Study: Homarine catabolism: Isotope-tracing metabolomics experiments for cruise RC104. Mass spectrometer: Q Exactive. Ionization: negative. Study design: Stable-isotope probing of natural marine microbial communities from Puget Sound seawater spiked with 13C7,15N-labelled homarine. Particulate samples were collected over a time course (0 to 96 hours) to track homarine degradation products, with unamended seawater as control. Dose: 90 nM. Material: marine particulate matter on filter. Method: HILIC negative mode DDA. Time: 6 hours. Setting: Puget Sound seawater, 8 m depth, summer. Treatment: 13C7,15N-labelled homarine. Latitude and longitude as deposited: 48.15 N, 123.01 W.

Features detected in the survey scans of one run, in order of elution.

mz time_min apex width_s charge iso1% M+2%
162.0301 19.64 1.3e4 10 - - -
196.0624 19.64 1.3e4 12 - - -
99.0551 19.66 2.0e4 41 - - -
61.0256 19.66 1.8e4 52 - - -
106.0479 19.66 1.4e4 22 - - -
160.9639 19.66 1.4e4 29 - - -
143.0452 19.66 1.3e4 18 - - -
173.9768 19.69 1.4e4 36 - - -
61.0004 19.71 7.8e4 11 - - -
61.0169 19.71 3.0e4 9 - - -
249.8838 19.71 1.8e4 32 - - -
182.0564 19.71 1.3e4 18 - - -
96.0442 19.71 1.3e4 76 - - -
176.0570 19.71 1.2e4 16 - - -
215.0824 19.73 1.9e4 120 - - -
324.8545 19.73 1.5e4 19 - - -
93.0275 19.73 1.3e4 24 - - -
211.2802 19.77 3.4e4 16 - - -
61.1151 19.80 4.0e4 11 - - -
208.9407 19.80 3.3e4 94 - - -
192.9629 19.80 1.7e4 29 - - -
134.9719 19.80 1.5e4 16 - - -
282.9029 19.80 1.3e4 28 - - -
160.9534 19.82 1.6e4 42 - - -
84.0442 19.82 1.4e4 46 - - -
167.0567 19.82 1.3e4 19 - - -
148.0618 19.82 1.3e4 16 - - -
61.0142 19.84 2.4e4 39 - - -
240.9126 19.84 1.4e4 33 - - -
207.0884 19.86 1.8e4 34 - - -
233.9061 19.86 1.4e4 10 - - -
298.9035 19.86 1.2e4 8 - - -
149.0459 19.88 6.9e4 7 - - -
133.0396 19.88 6.2e4 5 - - -
116.0242 19.88 5.5e4 7 - - -
187.0619 19.88 5.0e4 7 - - -
200.0571 19.88 1.8e4 61 - - -
147.0554 19.88 1.7e4 27 - - -
97.0031 19.88 1.6e4 104 - - -
241.0840 19.88 1.6e4 13 - - -
168.0405 19.88 1.6e4 14 - - -
143.0353 19.88 1.6e4 29 - - -
93.0445 19.88 1.5e4 37 - - -
164.0650 19.88 1.5e4 28 - - -
122.0236 19.88 1.5e4 43 - - -
121.0589 19.88 1.4e4 32 - - -
218.0682 19.88 1.2e4 25 - - -
230.0681 19.88 1.2e4 11 - - -
168.0769 19.91 1.7e4 27 - - -
150.9371 19.91 1.3e4 21 - - -
165.0185 19.93 1.6e4 22 - - -
61.0039 19.93 1.6e4 25 - - -
61.0025 19.93 1.3e4 39 - - -
190.9513 19.95 1.6e4 46 - - -
250.9062 19.95 1.5e4 25 - - -
264.8997 19.95 1.3e4 34 - - -
121.0283 19.97 3.7e4 40 - - -
302.0258 19.97 2.4e4 12 - - -
344.8506 19.97 1.3e4 8 - - -
228.9277 20.01 1.6e4 57 - - -
304.9204 20.01 1.5e4 13 - - -
302.8656 20.01 1.3e4 20 - - -
212.0187 20.03 2.2e4 14 - - -
155.0453 20.03 2.0e4 14 - - -
181.0724 20.03 1.8e4 13 - - -
224.9070 20.03 1.2e4 12 - - -
212.1316 20.06 3.4e4 26 - - -
112.0504 20.06 1.6e4 27 - - -
185.0462 20.06 1.6e4 12 - - -
353.8499 20.06 1.6e4 13 - - -
61.0203 20.06 1.2e4 7 - - -
61.1152 20.08 1.9e4 13 - - -
137.0539 20.08 1.7e4 66 - - -
182.0564 20.08 1.6e4 21 - - -
137.0710 20.08 1.6e4 26 - - -
112.0029 20.08 1.5e4 24 - - -
72.0078 20.08 1.4e4 13 - - -
274.8811 20.12 2.2e4 62 - - -
198.9555 20.12 2.0e4 26 - - -
249.8837 20.12 1.7e4 33 - - -
235.9042 20.12 1.3e4 29 - - -
96.9105 20.15 1.8e4 45 - - -
266.9441 20.15 1.4e4 53 - - -
192.9754 20.15 1.4e4 49 - - -
160.9639 20.15 1.4e4 37 - - -
117.0195 20.17 4.0e4 30 - - -
146.0542 20.17 2.5e4 14 - - -
225.0889 20.17 2.1e4 37 - - -
149.0347 20.17 1.9e4 50 - - -
196.0623 20.17 1.8e4 15 - - -
158.0351 20.17 1.8e4 57 - - -
199.0622 20.17 1.8e4 25 - - -
84.0442 20.17 1.6e4 14 - - -
94.9125 20.17 1.5e4 87 - - -
274.9218 20.17 1.5e4 21 - - -
141.0295 20.19 1.9e4 32 - - -
230.1044 20.19 1.8e4 18 - - -
319.8745 20.21 1.5e4 24 - - -
106.0479 20.21 1.5e4 21 - - -
61.0004 20.26 1.1e5 13 - - -
226.9512 20.26 1.4e4 14 - - -
146.9650 20.26 1.3e4 14 - - -
101.0596 20.28 6.3e4 337 - - -
61.0167 20.28 4.2e4 7 - - -
203.9284 20.28 2.8e4 39 - - -
158.9554 20.28 1.4e4 42 - - -
262.9022 20.28 1.3e4 8 - - -
290.8662 20.28 1.3e4 17 - - -
215.0094 20.30 5.9e4 257 - - -
173.9768 20.30 1.4e4 46 - - -
324.8544 20.30 1.3e4 16 - - -
61.0038 20.30 1.3e4 12 - - -
61.9980 20.33 2.6e4 25 - - -
196.9351 20.33 2.3e4 35 - - -
220.9161 20.33 2.0e4 44 - - -
243.0998 20.33 1.5e4 28 - - -
118.0035 20.33 1.4e4 34 - - -
292.9235 20.33 1.3e4 41 - - -
228.9278 20.33 1.2e4 12 - - -
211.2801 20.35 4.2e4 8 - - -
206.1625 20.35 1.6e4 18 - - -
61.1148 20.37 9.1e4 13 - - -
212.8729 20.37 4.5e4 29 - - -
232.0837 20.37 2.4e4 9 - - -
61.0256 20.39 1.7e4 19 - - -
98.9478 20.39 1.2e4 14 - - -
183.0669 20.41 2.0e4 12 - - -
198.9556 20.41 1.8e4 24 - - -
119.0351 20.41 1.3e4 6 - - -
90.0085 20.43 6.3e4 30 - - -
238.8885 20.43 1.9e4 66 - - -
127.0138 20.43 1.8e4 37 - - -
122.9664 20.46 4.6e4 221 - - -
143.0353 20.46 2.1e4 22 - - -
148.0619 20.46 1.3e4 40 - - -
212.0170 20.48 3.2e4 38 - - -
327.8629 20.48 1.6e4 10 - - -
223.9247 20.50 1.7e4 23 - - -
238.9074 20.50 1.6e4 30 - - -
474.0355 20.50 1.6e4 15 - - -
334.8802 20.50 1.2e4 16 - - -
96.9960 20.52 1.8e4 33 - - -
328.8794 20.52 1.6e4 25 - - -
212.9496 20.52 1.4e4 17 - - -
224.9069 20.52 1.3e4 17 - - -
280.9055 20.54 6.2e4 435 - - -
61.0361 20.54 3.6e4 41 - - -
119.0478 20.54 1.3e4 11 - - -
121.9542 20.57 2.3e4 21 - - -
346.8772 20.57 2.1e4 42 - - -
344.8509 20.57 1.6e4 12 - - -
118.9408 20.57 1.5e4 44 - - -
210.0779 20.59 2.9e4 18 - - -
147.0554 20.59 1.9e4 41 - - -
153.0660 20.59 1.7e4 8 - - -
72.0078 20.59 1.7e4 9 - - -
93.0275 20.59 1.5e4 89 - - -
123.0665 20.59 1.4e4 20 - - -
160.0507 20.61 6.7e4 9 - - -
89.0132 20.61 4.4e4 16 - - -
202.0728 20.61 4.4e4 59 - - -
184.0622 20.61 3.3e4 15 - - -
107.0368 20.61 2.7e4 58 - - -
158.0463 20.61 2.7e4 29 - - -
61.0023 20.61 2.1e4 65 - - -
117.0446 20.61 1.8e4 11 - - -
196.0623 20.61 1.7e4 21 - - -
149.0823 20.61 1.6e4 8 - - -
137.0710 20.61 1.5e4 41 - - -
244.0837 20.61 1.4e4 9 - - -
151.0696 20.61 1.3e4 61 - - -
163.0504 20.61 1.3e4 24 - - -
172.0702 20.61 1.3e4 17 - - -
176.0650 20.61 1.3e4 27 - - -
147.0190 20.61 1.3e4 72 - - -
121.0283 20.63 3.1e4 32 - - -
137.0539 20.63 2.4e4 9 - - -
165.0409 20.63 1.7e4 26 - - -
152.0820 20.63 1.6e4 31 - - -
158.0544 20.63 1.4e4 29 - - -
154.9589 20.66 3.6e4 23 - - -
224.9272 20.66 1.4e4 16 - - -
194.9518 20.68 2.2e4 106 - - -
230.1044 20.68 2.0e4 20 - - -
172.0508 20.68 1.9e4 24 - - -
212.1231 20.68 1.7e4 125 - - -
282.8976 20.68 1.3e4 8 - - -
139.0614 20.68 1.3e4 23 - - -
150.9371 20.68 1.3e4 36 - - -
265.9099 20.70 1.7e4 18 - - -
237.1240 20.70 1.6e4 15 - - -
98.9478 20.70 1.4e4 35 - - -
192.0773 20.72 1.7e4 13 - - -
192.9628 20.72 1.5e4 8 - - -
277.8895 20.72 1.3e4 49 - - -
134.9600 20.74 2.8e4 17 - - -
88.0027 20.74 2.1e4 33 - - -
199.0620 20.74 1.9e4 27 - - -
155.0354 20.74 1.8e4 14 - - -
178.0727 20.74 1.7e4 24 - - -
212.0188 20.76 2.6e4 16 - - -
182.9549 20.76 2.0e4 45 - - -
254.9261 20.76 1.8e4 112 - - -
71.0126 20.76 1.8e4 48 - - -
135.0383 20.76 1.6e4 33 - - -
190.0614 20.76 1.4e4 31 - - -
162.9592 20.79 3.9e4 272 - - -
61.0263 20.79 1.3e4 8 - - -
211.0666 20.81 1.3e4 18 - - -
109.0031 20.83 1.7e4 40 - - -
194.0564 20.83 1.6e4 13 - - -
211.0621 20.83 1.6e4 59 - - -
224.9069 20.83 1.6e4 69 - - -
146.0463 20.83 1.5e4 28 - - -
61.0168 20.85 4.0e4 16 - - -
236.9144 20.85 1.7e4 37 - - -
61.0008 20.87 1.0e5 7 - - -
131.0433 20.87 1.6e4 30 - - -
167.0453 20.87 1.3e4 15 - - -
156.0405 20.87 1.3e4 73 - - -
170.0463 20.87 1.3e4 26 - - -
233.9061 20.90 2.0e4 16 - - -
241.9071 20.90 1.5e4 20 - - -
228.9277 20.90 1.4e4 20 - - -
211.2807 20.92 3.6e4 18 - - -
212.1310 20.92 3.1e4 64 - - -
189.9544 20.92 1.5e4 32 - - -
149.0823 20.94 1.3e4 15 - - -
283.8799 20.97 1.8e4 11 - - -
160.9485 20.97 1.6e4 24 - - -
124.0586 20.97 1.4e4 13 - - -
61.0200 20.97 1.3e4 15 - - -
252.8924 21.00 2.1e4 9 - - -
160.9639 21.00 1.9e4 29 - - -
192.9628 21.00 1.5e4 15 - - -
303.8760 21.00 1.3e4 25 - - -
254.9188 21.00 1.3e4 13 - - -
228.9317 21.00 1.2e4 38 - - -
241.0840 21.03 1.6e4 18 - - -
197.0826 21.03 1.3e4 13 - - -
173.9768 21.05 1.6e4 39 - - -
92.9743 21.05 1.4e4 19 - - -
223.9247 21.05 1.3e4 9 - - -
214.0806 21.07 1.1e5 34 - - -
115.0137 21.07 2.3e4 54 - - -
171.1382 21.07 2.0e4 95 - - -
135.0383 21.07 1.5e4 19 - - -
121.0283 21.10 3.7e4 11 - - -
156.9385 21.12 2.1e4 13 - - -
296.8830 21.12 1.8e4 10 - - -
207.9525 21.12 1.7e4 45 - - -
118.9409 21.12 1.5e4 13 - - -
143.0452 21.12 1.4e4 17 - - -
265.9101 21.14 1.9e4 17 - - -
158.9555 21.14 1.4e4 22 - - -
255.0999 21.19 1.7e4 31 - - -
124.0393 21.19 1.4e4 38 - - -
185.0826 21.21 3.7e4 8 - - -
167.0566 21.21 2.2e4 41 - - -
198.9556 21.21 1.8e4 119 - - -
157.0109 21.21 1.7e4 87 - - -
192.0772 21.21 1.7e4 17 - - -
88.0027 21.21 1.5e4 8 - - -
124.0141 21.21 1.5e4 8 - - -
220.9161 21.23 2.5e4 27 - - -
241.9072 21.23 1.7e4 16 - - -
152.0820 21.23 1.3e4 19 - - -
106.0479 21.25 1.8e4 24 - - -
181.9582 21.25 1.5e4 29 - - -
92.9743 21.25 1.3e4 23 - - -
229.0840 21.25 1.3e4 9 - - -
214.9333 21.27 5.9e4 172 - - -
212.1326 21.27 2.7e4 40 - - -
225.0889 21.27 2.4e4 86 - - -
220.0836 21.27 1.7e4 86 - - -
380.8529 21.27 1.5e4 34 - - -
163.0505 21.27 1.3e4 16 - - -
131.0433 21.27 1.3e4 17 - - -
344.8507 21.27 1.3e4 23 - - -
118.0079 21.30 1.0e5 290 - - -
61.0260 21.30 1.9e4 17 - - -
181.0723 21.30 1.4e4 19 - - -
296.8812 21.30 1.3e4 23 - - -
84.0442 21.32 1.6e4 91 - - -
143.0704 21.34 1.6e4 18 - - -
96.9960 21.36 1.5e4 32 - - -
82.0479 21.36 1.4e4 28 - - -
238.9074 21.36 1.3e4 33 - - -
107.0368 21.38 2.7e4 9 - - -
212.0175 21.41 3.4e4 45 - - -
182.9549 21.41 1.6e4 9 - - -
61.1148 21.43 8.7e4 10 - - -
211.2807 21.43 3.7e4 12 - - -
283.8800 21.43 2.0e4 35 - - -
61.0141 21.43 2.0e4 117 - - -
61.0025 21.43 2.0e4 69 - - -
153.0660 21.43 1.4e4 42 - - -
61.0094 21.43 1.3e4 9 - - -
324.8545 21.43 1.3e4 9 - - -
156.9075 21.45 4.7e4 29 - - -
189.0411 21.45 1.3e4 15 - - -
237.0891 21.45 1.2e4 12 - - -
135.0383 21.47 1.5e4 11 - - -
92.0129 21.47 1.3e4 90 - - -
327.8629 21.49 1.9e4 17 - - -
61.0008 21.54 1.0e5 5 - - -
107.0368 21.54 2.8e4 14 - - -
212.0189 21.54 2.2e4 19 - - -
230.0682 21.54 1.3e4 14 - - -
294.8767 21.56 3.3e4 5 - - -
134.9719 21.56 1.5e4 54 - - -
151.0696 21.56 1.5e4 14 - - -
114.0549 21.56 1.4e4 32 - - -
192.9754 21.56 1.4e4 10 - - -
119.0432 21.56 1.3e4 8 - - -
61.0050 21.56 1.3e4 20 - - -
302.0254 21.58 3.8e4 12 - - -
219.0884 21.58 1.7e4 74 - - -
255.0999 21.58 1.5e4 17 - - -
158.9078 21.58 1.4e4 26 - - -
137.0710 21.60 1.9e4 18 - - -
229.0842 21.60 1.7e4 32 - - -
224.9183 21.60 1.5e4 27 - - -
220.9161 21.63 2.0e4 48 - - -
228.9277 21.63 1.7e4 50 - - -
121.0589 21.63 1.6e4 9 - - -
241.9071 21.63 1.6e4 24 - - -
146.0463 21.63 1.5e4 46 - - -
144.0193 21.65 1.6e4 14 - - -
114.9851 21.65 1.6e4 232 - - -
167.0454 21.65 1.3e4 9 - - -
226.0730 21.66 1.6e4 105 - - -
61.0146 21.71 2.4e4 8 - - -
160.9639 21.71 1.3e4 41 - - -
61.0363 21.73 2.8e4 8 - - -
109.0759 21.73 2.0e4 32 - - -
190.9514 21.73 1.9e4 40 - - -
124.0586 21.73 1.8e4 25 - - -
160.9091 21.73 1.5e4 30 - - -
108.0321 21.73 1.4e4 13 - - -
264.8995 21.73 1.4e4 41 - - -
139.0695 21.73 1.3e4 18 - - -
147.0190 21.73 1.3e4 24 - - -
182.0465 21.73 1.3e4 7 - - -
246.0997 21.75 1.4e4 16 - - -
296.8830 21.75 1.4e4 17 - - -
93.0001 21.75 1.3e4 38 - - -
131.0433 21.75 1.3e4 19 - - -
236.9144 21.77 1.4e4 25 - - -
152.0819 21.77 1.2e4 19 - - -
61.0169 21.80 4.5e4 6 - - -
124.0142 21.80 1.6e4 41 - - -
214.0806 21.82 1.1e5 16 - - -
61.9981 21.82 2.5e4 34 - - -
121.0589 21.82 1.7e4 23 - - -
158.9554 21.82 1.5e4 24 - - -
105.9347 21.82 1.4e4 32 - - -
103.0289 21.82 1.3e4 12 - - -
135.0383 21.85 1.6e4 11 - - -
291.8688 21.85 1.5e4 16 - - -
144.0193 21.87 1.7e4 11 - - -
218.0680 21.87 1.5e4 82 - - -
151.0696 21.87 1.4e4 5 - - -
143.0704 21.87 1.3e4 11 - - -
181.0723 21.87 1.3e4 28 - - -
61.0031 21.89 1.6e4 33 - - -
115.0137 21.91 4.8e4 5 - - -
117.0446 21.91 2.3e4 32 - - -
211.0733 21.91 1.7e4 79 - - -
178.0726 21.91 1.3e4 23 - - -
188.0935 21.94 1.7e4 14 - - -
254.9012 21.94 1.4e4 13 - - -
181.9581 21.96 1.7e4 21 - - -
255.0999 21.96 1.4e4 20 - - -
244.9034 21.98 4.0e4 12 - - -
303.8763 21.98 1.3e4 15 - - -
61.0028 22.00 2.0e4 74 - - -
328.8794 22.00 1.6e4 7 - - -
265.9100 22.00 1.6e4 39 - - -
137.0710 22.02 1.3e4 35 - - -
336.8625 22.05 1.9e4 14 - - -
146.0965 22.05 1.8e4 124 - - -
234.0993 22.05 1.3e4 12 - - -
189.0412 22.07 1.8e4 27 - - -
164.0569 22.07 1.6e4 38 - - -
211.0622 22.07 1.3e4 13 - - -
209.0676 22.11 1.5e4 12 - - -
224.9072 22.11 1.4e4 11 - - -
174.0414 22.11 1.4e4 15 - - -
123.0665 22.11 1.2e4 19 - - -
229.0843 22.14 1.7e4 8 - - -
165.0186 22.14 1.3e4 20 - - -
173.9769 22.16 1.4e4 18 - - -
144.9745 22.18 4.3e4 70 - - -
61.0167 22.18 3.9e4 5 - - -
261.8913 22.18 2.3e4 25 - - -
264.8996 22.18 1.7e4 33 - - -
103.0388 22.18 1.6e4 42 - - -
274.8811 22.18 1.6e4 18 - - -
114.0549 22.18 1.5e4 13 - - -
